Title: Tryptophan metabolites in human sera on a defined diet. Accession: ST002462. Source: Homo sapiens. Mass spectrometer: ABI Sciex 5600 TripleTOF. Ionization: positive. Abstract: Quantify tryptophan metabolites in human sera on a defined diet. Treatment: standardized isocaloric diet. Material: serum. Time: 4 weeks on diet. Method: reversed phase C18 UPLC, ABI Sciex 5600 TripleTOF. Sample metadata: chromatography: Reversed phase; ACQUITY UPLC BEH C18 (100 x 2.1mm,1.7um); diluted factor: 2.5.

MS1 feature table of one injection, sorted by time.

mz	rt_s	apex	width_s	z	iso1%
186.169	780	1.7e2	18	-	-
103.964	780	1.7e2	7	-	-
211.156	782	1.2e3	9	-	-
171.119	782	1.0e3	9	-	-
221.214	782	9.3e2	9	-	-
280.296	782	8.2e2	30	-	-
163.128	782	7.9e2	7	-	-
227.189	782	7.7e2	7	-	-
135.129	782	7.5e2	9	-	-
332.260	782	4.8e2	14	-	-
55.044	782	4.5e2	14	-	-
361.242	782	4.0e2	14	-	-
151.127	782	2.0e2	9	-	-
283.212	782	2.0e2	28	-	-
183.122	782	1.0e2	28	-	-
367.269	784	6.0e2	14	-	-
429.362	784	4.6e2	11	-	-
135.093	784	3.2e2	9	-	-
363.260	784	2.2e2	18	-	-
277.246	784	1.8e2	21	-	-
270.311	784	1.6e2	53	-	-
290.244	787	9.2e2	11	-	-
291.191	787	6.2e2	28	-	-
335.262	787	5.3e2	11	-	-
198.206	787	3.1e2	11	-	-
251.227	787	2.7e2	30	-	-
307.262	787	2.2e2	32	-	-
249.211	789	8.7e2	14	-	-
227.226	789	3.3e2	14	-	-
322.312	789	1.7e2	16	-	-
373.244	789	1.4e2	18	-	-
305.246	789	1.3e2	14	-	-
285.238	791	6.6e2	16	-	-
334.352	791	3.8e2	18	-	-
419.293	791	2.6e2	39	-	-
311.166	791	2.5e2	14	-	-
345.250	791	2.3e2	18	-	-
209.140	791	1.7e2	11	-	-
337.280	794	8.7e2	12	-	-
243.186	794	7.6e2	9	-	-
282.277	794	6.4e2	7	-	-
219.198	794	5.7e2	34	-	-
253.171	794	3.2e2	21	-	-
329.274	794	2.3e2	16	-	-
363.296	796	6.7e2	12	-	-
358.311	796	6.0e2	9	-	-
213.171	796	5.7e2	28	-	-
359.266	796	4.9e2	21	-	-
368.288	796	4.8e2	14	-	-
309.242	796	3.9e2	60	-	-
351.222	796	3.8e2	21	-	-
271.221	796	3.0e2	18	-	-
371.146	796	1.8e2	14	-	-
323.259	798	4.0e2	28	-	-
485.447	798	3.1e2	9	-	-
388.299	798	1.8e2	14	-	-
446.337	800	1.0e3	9	-	-
243.238	800	9.2e2	9	-	-
125.107	800	8.3e2	9	-	-
275.226	800	4.6e2	9	-	-
153.106	800	4.3e2	23	-	-
109.110	800	4.3e2	37	-	-
447.335	800	4.2e2	18	-	-
255.225	800	3.3e2	25	-	-
135.093	800	3.3e2	18	-	-
495.896	803	7.4e2	9	-	-
491.366	803	6.4e2	16	-	-
401.270	803	5.9e2	16	-	-
307.225	803	5.2e2	18	-	-
414.242	803	5.2e2	11	-	-
285.238	803	5.1e2	18	-	-
385.358	803	4.8e2	37	-	-
325.236	803	4.8e2	21	-	-
349.232	803	4.5e2	30	-	-
272.253	803	3.9e2	9	-	-
478.350	803	2.7e2	14	-	-
291.230	803	2.5e2	51	-	-
295.189	803	2.3e2	21	-	-
220.205	803	2.0e2	23	-	-
327.118	803	1.8e2	39	-	-
247.196	803	1.6e2	14	-	-
473.879	805	1.0e3	9	2	56
155.122	805	9.4e2	14	-	-
465.365	805	9.2e2	16	-	-
281.205	805	7.3e2	28	-	-
303.230	805	7.2e2	9	-	-
188.148	805	5.8e2	18	-	-
298.309	805	5.7e2	9	-	-
445.384	805	5.4e2	11	-	-
255.261	805	5.2e2	18	-	-
212.188	805	5.1e2	14	-	-
487.885	805	3.9e2	9	-	-
377.358	805	3.4e2	23	-	-
142.136	805	3.0e2	28	-	-
493.374	805	2.8e2	16	-	-
341.283	805	2.8e2	25	-	-
321.241	805	2.7e2	28	-	-
462.887	805	2.7e2	9	-	-
425.389	805	2.2e2	18	-	-
215.151	805	1.5e2	18	-	-
310.238	807	9.0e2	18	-	-
194.137	807	8.2e2	11	-	-
264.225	807	5.2e2	11	-	-
165.129	807	4.9e2	16	-	-
170.135	807	4.7e2	23	-	-
210.133	807	4.1e2	25	-	-
259.197	807	2.6e2	37	-	-
253.245	807	2.5e2	21	-	-
323.186	807	2.1e2	18	-	-
222.172	807	2.0e2	18	-	-
407.830	810	1.0e3	11	2	81
377.300	810	8.4e2	14	-	-
52.021	810	7.8e2	18	-	-
305.193	810	6.6e2	99	-	-
277.249	810	6.0e2	37	-	-
415.322	810	5.8e2	21	-	-
400.428	810	5.3e2	7	-	-
159.154	810	4.3e2	12	-	-
447.328	810	3.9e2	12	-	-
199.190	810	3.1e2	44	-	-
396.286	810	3.0e2	28	-	-
347.262	810	2.7e2	44	-	-
239.115	810	2.1e2	23	-	-
300.180	810	2.0e2	37	-	-
81.076	810	1.3e2	14	-	-
387.320	812	1.0e3	9	-	-
453.337	812	1.0e3	9	-	-
463.388	812	7.3e2	16	-	-
464.371	812	7.1e2	23	-	-
251.193	812	7.0e2	9	-	-
337.274	812	6.7e2	11	-	-
344.358	812	6.6e2	18	-	-
394.312	812	6.5e2	16	-	-
211.135	812	5.3e2	12	-	-
448.407	812	2.6e2	25	-	-
389.307	812	2.5e2	28	-	-
137.145	812	2.2e2	34	-	-
293.246	814	1.1e3	7	-	-
367.256	814	8.4e2	16	-	-
275.233	814	8.2e2	9	-	-
335.263	814	7.9e2	7	-	-
149.147	814	4.8e2	9	-	-
455.428	814	4.5e2	23	-	-
355.290	814	3.9e2	16	-	-
227.224	814	2.9e2	16	-	-
184.190	814	2.7e2	32	-	-
311.261	814	2.6e2	18	-	-
285.332	814	1.8e2	12	-	-
301.181	814	1.6e2	18	-	-
123.128	814	1.4e2	25	-	-
441.352	817	1.0e3	25	-	-
212.224	817	8.4e2	9	-	-
489.418	817	6.5e2	16	-	-
289.287	817	5.5e2	12	-	-
368.287	817	5.3e2	12	-	-
324.329	817	4.9e2	16	-	-
351.260	817	4.6e2	25	-	-
344.260	817	4.1e2	7	-	-
378.309	817	3.9e2	37	-	-
333.245	817	3.9e2	14	-	-
477.416	817	3.9e2	18	-	-
436.398	817	3.4e2	46	-	-
325.241	817	2.8e2	25	-	-
403.296	817	2.8e2	11	-	-
350.304	817	2.7e2	14	-	-
491.438	817	2.6e2	18	-	-
251.154	817	2.4e2	12	-	-
363.228	817	2.2e2	12	-	-
329.285	817	2.1e2	16	-	-
363.301	817	2.0e2	9	-	-
351.294	817	1.8e2	11	-	-
151.163	817	1.6e2	18	-	-
147.131	817	1.3e2	18	-	-
269.243	819	9.6e2	14	-	-
223.195	819	7.2e2	16	-	-
365.238	819	6.1e2	9	-	-
367.344	819	5.7e2	25	-	-
340.325	819	4.7e2	14	-	-
207.197	819	3.9e2	11	-	-
449.343	819	3.8e2	12	-	-
343.253	819	2.9e2	11	-	-
401.354	819	2.4e2	39	-	-
365.274	819	2.3e2	67	-	-
361.318	821	1.1e3	9	-	-
461.382	821	1.1e3	16	-	-
429.340	821	9.7e2	14	-	-
494.893	821	7.1e2	11	-	-
383.339	821	6.0e2	14	1	30
469.895	821	6.0e2	9	2	58
337.297	821	6.0e2	21	-	-
491.912	821	5.1e2	11	2	70
279.414	821	3.6e2	21	-	-
299.295	821	2.4e2	21	-	-
405.386	821	2.2e2	28	-	-
431.437	823	1.1e3	9	-	-
211.192	823	1.1e3	11	-	-
214.203	823	8.8e2	11	-	-
222.205	823	6.9e2	9	-	-
212.192	823	4.8e2	9	-	-
334.349	823	4.8e2	9	-	-
